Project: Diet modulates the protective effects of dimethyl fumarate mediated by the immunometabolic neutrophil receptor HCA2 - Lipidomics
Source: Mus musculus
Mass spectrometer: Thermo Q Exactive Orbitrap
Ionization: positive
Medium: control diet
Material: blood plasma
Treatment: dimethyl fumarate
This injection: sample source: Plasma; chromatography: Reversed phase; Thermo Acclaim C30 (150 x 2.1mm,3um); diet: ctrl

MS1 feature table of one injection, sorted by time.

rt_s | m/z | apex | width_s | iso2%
798 | 823.640 | 1.1e6 | 33 | -
798 | 738.625 | 9.7e5 | 14 | 13
798 | 569.541 | 9.3e5 | 14 | -
798 | 346.333 | 7.8e5 | 14 | -
798 | 299.258 | 7.1e5 | 14 | -
798 | 1395.189 | 6.9e5 | 11 | -
798 | 943.611 | 4.8e5 | 17 | -
798 | 844.618 | 4.4e5 | 19 | -
798 | 760.623 | 4.2e5 | 23 | -
798 | 1448.166 | 4.1e5 | 11 | -
798 | 772.587 | 4.0e5 | 17 | -
798 | 800.560 | 3.6e5 | 20 | -
798 | 814.713 | 3.5e5 | 14 | -
798 | 576.572 | 3.1e5 | 11 | -
798 | 1011.599 | 3.0e5 | 19 | -
798 | 1229.064 | 2.9e5 | 11 | -
798 | 1079.586 | 2.6e5 | 14 | -
798 | 746.517 | 2.5e5 | 12 | -
798 | 588.558 | 2.3e5 | 12 | -
798 | 996.592 | 2.2e5 | 14 | -
801 | 609.534 | 3.8e6 | 14 | -
801 | 746.571 | 3.5e6 | 14 | 11
801 | 768.553 | 8.8e5 | 14 | -
801 | 678.528 | 7.0e5 | 14 | -
801 | 837.682 | 4.7e5 | 17 | -
801 | 1255.079 | 4.1e5 | 14 | -
801 | 604.578 | 3.8e5 | 12 | -
801 | 633.616 | 3.2e5 | 12 | -
801 | 1194.031 | 2.9e5 | 12 | -
804 | 667.528 | 3.7e6 | 23 | 12
804 | 798.638 | 2.2e6 | 27 | -
804 | 605.552 | 1.3e6 | 14 | 8
804 | 605.477 | 1.2e6 | 17 | -
804 | 890.665 | 1.0e6 | 23 | 21
804 | 662.573 | 8.0e5 | 29 | -
804 | 600.521 | 6.0e5 | 11 | -
804 | 603.497 | 4.8e5 | 14 | -
804 | 790.536 | 4.5e5 | 11 | -
804 | 645.546 | 3.4e5 | 22 | -
804 | 666.581 | 2.4e5 | 11 | -
